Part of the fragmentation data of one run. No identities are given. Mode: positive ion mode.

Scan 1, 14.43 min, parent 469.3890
[469.391,10000]|[467.451,1619]|[426.925,1802]|[352.075,1515]|[213.020,1802]|[209.124,1593]|[171.030,2976]|[156.011,1515]|[144.998,1515]|[143.004,1749]

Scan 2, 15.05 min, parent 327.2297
[327.232,10000]|[261.891,1587]|[251.910,1752]|[245.876,1438]|[243.891,1719]|[235.894,2231]|[233.898,3784]|[231.883,1421]|[220.867,1670]|[115.963,1471]

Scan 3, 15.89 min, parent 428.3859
[428.389,10000]|[426.366,1274]|[381.975,1252]|[301.084,1494]|[271.153,1384]|[202.111,1428]|[176.091,1472]|[173.133,1252]|[161.033,1340]|[145.086,1230]

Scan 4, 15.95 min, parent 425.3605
[425.362,10000]|[409.392,4119]|[341.177,4192]|[239.049,3823]|[171.001,4707]|[165.120,3823]|[164.115,3970]|[147.010,4265]|[136.961,5146]|[133.022,4485]

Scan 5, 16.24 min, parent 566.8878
[526.771,1035]|[467.914,1431]|[401.045,1020]|[295.946,1020]|[284.300,1278]|[226.950,10000]|[188.095,1111]|[175.116,1248]|[158.964,8174]|[117.057,1096]

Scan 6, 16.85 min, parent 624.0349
[624.031,314]|[622.030,10000]|[558.020,360]|[540.006,1681]|[477.992,694]|[455.984,410]|[415.975,299]|[413.979,429]|[393.969,346]|[351.962,321]

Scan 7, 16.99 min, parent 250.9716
[187.926,1075]|[151.869,1061]|[133.969,4229]|[132.973,1061]|[130.925,1499]|[115.959,10000]|[113.967,1726]|[110.972,1202]|[103.025,1075]|[92.911,1075]

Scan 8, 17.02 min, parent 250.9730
[201.862,1287]|[196.933,1547]|[185.932,1694]|[176.912,1433]|[137.903,1271]|[133.969,3030]|[131.970,1564]|[117.959,1449]|[117.938,1271]|[115.959,10000]

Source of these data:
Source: Homo sapiens
Acquired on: maXis
Study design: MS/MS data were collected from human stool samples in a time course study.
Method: maXis instrument, MS/MS
Material: stool
Title: Human Stool Study from Human Stool
